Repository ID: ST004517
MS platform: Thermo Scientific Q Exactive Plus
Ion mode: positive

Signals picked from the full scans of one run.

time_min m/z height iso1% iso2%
10.83 609.378 1.2e6 81 -
10.83 628.648 1.1e6 - -
10.83 623.639 1.1e6 91 -
10.83 619.383 1.1e6 98 -
10.83 615.126 1.0e6 94 -
10.83 488.897 9.7e5 - -
10.83 492.503 9.6e5 - -
10.83 506.525 9.4e5 - -
10.83 489.098 9.3e5 - -
10.83 610.869 8.9e5 86 -
10.83 502.518 7.9e5 - -
10.83 499.314 7.8e5 - -
10.83 502.719 7.8e5 - -
10.83 495.909 7.5e5 - -
10.83 492.302 7.3e5 - -
10.83 495.708 6.5e5 - -
10.83 489.299 6.2e5 - -
10.83 499.113 6.2e5 - -
10.83 496.109 6.0e5 - -
10.83 492.704 6.0e5 - -
10.83 614.337 6.0e5 68 -
10.83 502.920 5.6e5 - -
10.83 499.514 4.7e5 - -
10.83 605.373 4.6e5 - -
10.83 615.879 4.5e5 - -
10.83 592.603 4.5e5 - -
10.83 596.860 4.4e5 - -
10.83 506.726 4.4e5 - -
10.84 642.861 1.3e6 60 -
10.84 585.836 9.1e5 - -
10.84 634.347 8.4e5 55 -
10.84 319.227 4.4e5 - -
10.87 514.929 2.9e6 - -
10.87 639.153 2.8e6 - -
10.87 638.902 2.1e6 99 -
10.87 514.729 2.1e6 - -
10.87 515.130 2.0e6 - -
10.87 630.640 1.3e6 - -
10.87 634.897 1.3e6 57 -
10.87 620.635 1.2e6 - -
10.87 501.308 1.2e6 9 -
10.87 626.383 1.2e6 39 -
10.87 515.331 1.1e6 - -
10.87 501.107 1.1e6 - -
10.87 511.524 1.1e6 - -
10.87 622.127 1.0e6 40 -
10.87 504.714 1.0e6 - -
10.87 639.655 9.9e5 - -
10.87 497.903 9.7e5 - -
10.87 634.646 9.7e5 80 -
10.87 497.702 9.6e5 - -
10.87 511.324 9.5e5 - -
10.87 621.876 9.1e5 91 -
10.87 626.133 8.6e5 107 -
10.87 630.389 8.3e5 87 -
10.87 508.119 8.2e5 42 -
10.87 511.725 8.0e5 - -
10.87 498.104 7.6e5 - -
10.87 504.513 7.2e5 26 -
10.87 501.509 6.9e5 - -
10.87 508.320 6.4e5 32 -
10.87 507.918 6.3e5 - -
10.87 616.379 4.9e5 - -
10.87 616.128 4.9e5 70 -
10.87 515.531 4.8e5 - -
10.87 612.122 4.6e5 - -
10.87 621.137 4.5e5 - -
10.87 504.914 4.5e5 - -
10.88 506.259 2.1e6 25 -
10.88 250.112 1.4e6 - -
10.90 673.387 3.7e6 72 -
10.90 523.735 3.2e6 - -
10.90 523.534 2.5e6 - -
10.90 523.935 2.3e6 - -
10.90 650.160 1.9e6 - -
10.90 524.136 1.4e6 - -
10.90 649.909 1.4e6 104 -
10.90 520.329 1.2e6 - -
10.90 510.114 1.2e6 - -
10.90 664.873 1.2e6 75 -
10.90 631.642 1.1e6 - -
10.90 506.708 1.0e6 - -
10.90 509.913 1.0e6 18 -
10.90 641.647 9.9e5 - -
10.90 513.519 9.8e5 - -
10.90 645.903 9.6e5 - -
10.90 520.530 9.0e5 - -
10.90 645.652 9.0e5 73 -
10.90 520.129 8.5e5 - -
10.90 510.314 8.3e5 - -
10.90 633.133 8.1e5 - -
10.90 506.507 8.0e5 - -
10.90 517.125 7.8e5 - -
10.90 524.337 7.7e5 - -
10.90 650.661 7.5e5 - -
10.90 513.719 7.2e5 - -
10.90 516.724 7.2e5 - -
10.90 637.139 7.1e5 96 -
10.90 523.337 6.9e5 - -
10.90 656.360 6.7e5 69 -
10.90 641.395 6.6e5 109 -
10.90 520.731 5.4e5 - -
10.90 513.920 4.7e5 - -
10.90 517.325 4.4e5 - -
10.91 516.924 1.0e6 - -
10.91 637.390 8.7e5 41 -
10.91 506.909 7.8e5 - -
10.91 513.318 7.8e5 - -
10.91 632.882 7.2e5 97 -
10.91 598.834 6.3e5 23 -
10.91 242.129 5.9e5 - -
10.91 510.515 4.6e5 - -
10.94 532.539 3.4e6 - -
10.94 532.740 2.7e6 - -
10.94 532.339 2.5e6 - -
10.94 661.166 1.6e6 42 -
10.94 532.941 1.4e6 - -
10.94 515.513 1.3e6 - -
10.94 660.915 1.1e6 99 -
10.94 522.324 1.1e6 - -
10.94 518.918 1.1e6 - -
10.94 525.729 1.0e6 - -
10.94 642.648 1.0e6 - -
10.94 529.134 9.6e5 - -
10.94 515.714 9.5e5 - -
10.94 529.335 9.0e5 - -
10.94 519.119 8.5e5 - -
10.94 518.718 8.4e5 - -
10.94 528.934 8.3e5 - -
10.94 515.313 7.9e5 - -
10.94 648.396 7.7e5 - -
10.94 525.930 7.5e5 - -
10.94 522.123 7.0e5 - -
10.94 652.653 6.9e5 44 -
10.94 522.524 6.7e5 - -
10.94 648.146 6.6e5 83 -
10.94 656.909 6.5e5 47 -
10.94 533.141 6.1e5 - -
10.94 644.139 6.0e5 40 -
10.94 525.528 5.7e5 - -
10.94 529.536 5.2e5 - -
10.94 656.659 5.1e5 95 -
10.94 643.889 5.0e5 109 -
10.94 652.402 4.9e5 111 -
10.94 519.320 4.7e5 - -
10.95 257.153 3.2e6 27 -
10.95 347.242 1.3e6 17 -
10.95 354.248 8.6e5 20 -
10.95 517.725 6.8e5 - -
10.95 311.221 6.5e5 - -
10.95 517.525 5.1e5 - -
10.95 503.067 4.8e5 - -
10.95 517.926 4.7e5 - -
10.95 502.816 4.5e5 - -
10.95 364.269 4.5e5 - -
10.95 425.585 4.4e5 53 -
10.96 695.400 3.6e6 70 -
10.96 541.144 3.1e6 - -
10.96 541.545 2.8e6 - -
10.96 541.746 1.7e6 - -
10.96 537.940 1.5e6 - -
10.96 524.318 1.5e6 - -
10.96 672.173 1.5e6 - -
10.96 527.724 1.5e6 - -
10.96 671.922 1.2e6 81 -
10.96 527.523 1.1e6 20 -
10.96 524.118 1.1e6 - -
10.96 531.129 1.1e6 - -
10.96 538.140 1.1e6 - -
10.96 686.886 1.1e6 69 -
10.96 534.534 1.0e6 - -
10.96 527.924 1.0e6 - -
10.96 537.739 9.9e5 - -
10.96 524.519 9.9e5 - -
10.96 534.735 8.8e5 - -
10.96 530.928 8.7e5 - -
10.96 531.330 7.8e5 - -
10.96 678.373 7.5e5 73 -
10.96 659.403 7.5e5 - -
10.96 663.659 7.4e5 - -
10.96 541.947 7.3e5 - -
10.96 658.363 6.6e5 23 -
10.96 524.720 6.5e5 - -
10.96 655.146 6.5e5 41 -
10.96 667.916 6.5e5 - -
10.96 528.125 6.3e5 - -
10.96 526.330 6.0e5 - -
10.96 672.674 5.5e5 - -
10.96 531.530 5.4e5 - -
10.96 538.341 5.3e5 - -
10.96 663.408 5.2e5 104 -
10.96 667.665 5.0e5 89 -
10.96 654.895 4.9e5 104 -
10.96 534.935 4.9e5 - -
10.98 537.352 1.3e6 - -
10.98 526.530 9.0e5 - -
10.98 534.333 8.2e5 - -
10.98 653.655 7.8e5 43 -
10.98 653.404 5.9e5 92 -
10.98 526.732 5.3e5 - -
10.98 659.152 4.7e5 127 -
10.99 550.752 7.6e5 - -
10.99 535.135 6.9e5 - -
10.99 514.074 4.5e5 - -
11.00 550.150 3.6e6 - -
11.00 550.351 3.0e6 - -
11.00 549.949 2.8e6 58 -
11.00 550.551 1.6e6 - -
11.00 536.529 1.3e6 13 -
11.00 533.124 1.2e6 19 -
11.00 546.745 1.2e6 - -
11.00 683.179 1.1e6 45 -
11.00 543.339 1.1e6 56 -
11.00 539.934 1.1e6 - -
11.00 533.325 1.1e6 - -
11.00 245.153 1.0e6 - -
11.00 536.730 1.0e6 - -
11.00 536.328 1.0e6 27 -
11.00 546.946 1.0e6 - -
11.00 535.336 9.9e5 - -
11.00 484.287 9.8e5 69 -
11.00 546.544 9.7e5 - -
11.00 532.923 9.3e5 31 -
11.00 682.929 8.8e5 99 -
11.00 540.135 7.8e5 - -
11.00 539.734 7.7e5 - -
11.00 543.139 7.0e5 - -
11.00 543.541 6.2e5 - -
11.00 535.537 5.9e5 - -
11.00 536.930 5.6e5 - -
11.00 533.525 5.5e5 - -
11.00 547.147 5.3e5 - -
11.00 670.409 5.3e5 - -
11.00 664.661 5.3e5 49 -
11.00 540.336 5.2e5 - -
11.00 666.153 4.7e5 - -
11.00 543.741 4.7e5 - -
11.00 674.666 4.6e5 - -
11.02 717.413 2.8e6 73 -
11.02 242.129 8.8e5 - -
11.02 708.900 8.4e5 61 -
11.02 440.261 7.6e5 61 -
11.02 700.387 4.5e5 71 -
11.03 558.955 3.7e6 - -
11.03 559.156 2.7e6 - -
11.03 558.755 2.6e6 - -
11.03 541.929 1.6e6 - -
11.03 545.334 1.5e6 - -
11.03 559.357 1.4e6 - -
11.03 555.550 1.3e6 - -
11.03 545.535 1.2e6 - -
11.03 542.130 1.2e6 - -
11.03 545.133 1.2e6 - -
11.03 555.751 1.1e6 - -
11.03 541.728 1.1e6 - -
11.03 552.145 1.1e6 - -
11.03 548.739 1.1e6 28 99
11.03 555.350 1.0e6 - -
11.03 544.141 9.7e5 - -
11.03 548.940 9.7e5 - -
11.03 551.944 9.5e5 - -
11.03 552.345 9.1e5 - -
11.03 548.539 9.1e5 - -
11.03 202.216 8.9e5 - -
11.03 694.186 8.3e5 - -
11.03 559.557 6.9e5 - -
11.03 542.331 6.6e5 - -
11.03 545.735 6.6e5 - -
11.03 555.952 6.3e5 - -
11.03 543.940 6.2e5 - -
11.03 693.935 5.8e5 118 -
11.03 549.141 5.7e5 - -
11.03 552.546 5.1e5 39 -
11.03 685.672 4.9e5 - -
11.03 642.860 4.7e5 72 -
11.03 551.288 4.6e5 - -
11.03 681.416 4.5e5 - -
11.03 544.543 4.4e5 - -
11.06 567.961 3.1e6 - -
11.06 567.560 2.7e6 - -
11.06 498.962 2.2e6 72 -
11.06 568.162 1.8e6 - -
11.06 554.139 1.3e6 - -
11.06 564.355 1.3e6 - -
11.06 560.950 1.1e6 - -
11.06 557.545 1.1e6 - -
11.06 550.533 9.7e5 - -
11.06 554.340 9.5e5 - -
11.06 564.557 9.4e5 - -
11.06 553.938 9.0e5 - -
11.06 557.344 8.8e5 - -
11.06 550.934 8.7e5 - -
11.06 561.151 8.4e5 - -
11.06 557.745 8.1e5 - -
11.06 705.192 7.8e5 52 -
11.06 568.362 7.7e5 - -
11.06 560.749 7.4e5 - -
11.06 554.541 6.9e5 - -
11.06 493.287 6.8e5 74 -
11.06 564.757 5.8e5 - -
11.06 551.135 5.7e5 - -
11.06 561.352 5.4e5 - -
11.06 704.941 5.3e5 119 -
11.06 481.935 5.1e5 85 -
11.06 487.945 4.7e5 - -
11.07 739.425 2.0e6 71 -
11.07 442.316 1.2e6 - -
11.07 552.946 1.2e6 - -
11.07 454.936 1.2e6 66 -
11.07 553.147 9.9e5 - -
11.07 552.745 9.7e5 - -
11.07 730.912 6.0e5 73 -
11.07 535.835 5.1e5 - -
11.07 536.087 4.7e5 - -
11.07 686.423 4.4e5 88 -
11.08 576.365 3.8e6 - -
11.08 576.967 2.3e6 - -
11.08 562.945 2.2e6 - -
11.08 573.362 1.9e6 - -
11.08 559.539 1.9e6 - -
11.08 573.161 1.9e6 - -
11.08 561.752 1.8e6 - -
11.08 673.387 1.8e6 50 -
11.08 569.755 1.7e6 - -
11.08 563.145 1.7e6 56 -
11.08 562.744 1.7e6 - -
11.08 572.959 1.5e6 - -
11.08 569.554 1.4e6 - -
11.08 559.339 1.4e6 - -
11.08 561.551 1.4e6 - -
11.08 577.168 1.2e6 - -
11.08 559.941 1.0e6 - -
11.08 566.751 1.0e6 - -
11.08 563.346 9.9e5 - -
11.08 573.562 9.8e5 - -
11.08 570.157 7.8e5 - -
11.08 715.947 7.3e5 131 -
11.08 702.389 6.6e5 66 -
11.08 686.674 6.4e5 - -
11.08 658.865 4.7e5 - -
11.10 513.637 3.7e6 81 -
11.10 585.171 3.4e6 - -
11.10 582.167 2.2e6 - -
11.10 566.350 2.2e6 - -
11.10 568.546 2.1e6 - -
11.10 118.086 1.9e6 - -
11.10 559.740 1.5e6 - -
11.10 389.268 1.5e6 - -
11.10 716.198 1.4e6 - -
11.10 561.953 1.3e6 - -
11.10 466.196 1.3e6 29 -
11.10 569.956 1.2e6 47 -
11.10 570.758 1.2e6 - -
11.10 566.551 1.1e6 - -
11.10 566.149 1.0e6 - -
11.10 448.305 8.8e5 - -
11.10 697.681 8.7e5 - -
11.10 562.153 8.4e5 - -
11.10 244.190 8.2e5 - -
11.10 551.536 7.9e5 - -
11.10 558.348 7.4e5 - -
11.10 226.180 7.4e5 - -
11.10 119.085 7.0e5 - -
11.10 664.873 6.4e5 - -
11.10 563.546 6.2e5 51 -
11.10 544.926 6.0e5 - -
11.10 504.240 5.5e5 - -
11.10 546.842 5.3e5 - -
11.10 547.093 5.0e5 - -
11.10 554.941 5.0e5 - -
11.10 548.332 4.9e5 - -
11.10 707.686 4.7e5 - -
11.11 90.840 3.8e6 - -
11.11 578.560 3.5e6 32 82
11.11 571.549 3.2e6 18 -
11.11 568.344 3.1e6 19 -
11.11 337.252 3.0e6 23 -
11.11 571.750 3.0e6 - -
11.11 761.438 3.0e6 107 -
11.11 581.966 2.9e6 - -
11.11 581.765 2.5e6 - -
11.11 371.258 2.5e6 29 58
11.11 578.761 2.3e6 37 80
11.11 90.951 2.0e6 - -
11.11 575.155 1.9e6 - -
11.11 585.773 1.8e6 - -
11.11 571.951 1.8e6 - -
11.11 752.926 1.8e6 47 -
11.11 574.955 1.7e6 - -
11.11 575.356 1.7e6 - -
11.11 91.054 1.7e6 - -
11.11 568.746 1.6e6 - -
11.11 241.195 1.6e6 - -
11.11 105.070 1.6e6 - -
11.11 507.962 1.5e6 69 -
11.11 91.064 1.5e6 - -
11.11 431.276 1.5e6 33 -
11.11 781.559 1.5e6 - -
11.11 727.205 1.4e6 - -
11.11 570.557 1.4e6 - -
